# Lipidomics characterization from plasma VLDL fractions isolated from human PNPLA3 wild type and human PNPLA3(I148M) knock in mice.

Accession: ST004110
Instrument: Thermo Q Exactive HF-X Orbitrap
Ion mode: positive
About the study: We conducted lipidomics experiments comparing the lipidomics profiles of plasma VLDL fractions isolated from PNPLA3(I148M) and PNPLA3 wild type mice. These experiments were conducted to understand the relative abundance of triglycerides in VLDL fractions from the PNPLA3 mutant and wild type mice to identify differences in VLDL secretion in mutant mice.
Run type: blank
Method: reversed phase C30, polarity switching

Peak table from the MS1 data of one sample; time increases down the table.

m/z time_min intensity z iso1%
265.2021 24.39 2.4e5 - -
955.0092 24.40 4.2e5 - -
1121.1854 24.40 4.0e5 - -
1005.0310 24.40 3.9e5 - -
772.6758 24.40 3.7e5 - -
293.2696 24.40 3.4e5 - -
760.7551 24.40 3.3e5 - -
1094.1619 24.40 3.1e5 - -
843.8456 24.42 3.4e5 - -
1080.1108 24.43 3.9e5 - -
213.0981 24.43 3.5e5 - -
948.9661 24.43 3.2e5 - -
267.1145 24.43 2.6e5 - -
1091.1399 24.45 3.4e5 - -
699.7126 24.45 3.3e5 - -
579.5524 24.45 2.9e5 - -
295.1876 24.45 2.5e5 - -
282.1172 24.46 3.9e5 - -
279.1813 24.46 2.8e5 - -
659.6017 24.46 2.7e5 - -
301.1618 24.47 2.8e5 - -
531.5250 24.47 2.8e5 - -
337.1043 24.49 3.4e5 - -
788.7863 24.49 3.2e5 - -
455.3770 24.49 2.8e5 - -
773.7855 24.50 4.1e5 - -
751.6329 24.50 3.8e5 - -
233.0785 24.50 3.7e5 - -
645.6302 24.50 3.4e5 - -
1107.1363 24.50 3.4e5 - -
674.7004 24.50 2.5e5 - -
730.6577 24.52 4.4e5 - -
526.5016 24.52 3.9e5 - -
1051.1363 24.52 3.2e5 - -
534.5438 24.52 3.1e5 - -
363.3101 24.53 4.9e5 - -
595.5229 24.53 4.3e5 - -
229.1658 24.53 3.7e5 - -
413.2660 24.53 3.7e5 - -
1027.0675 24.53 3.4e5 - -
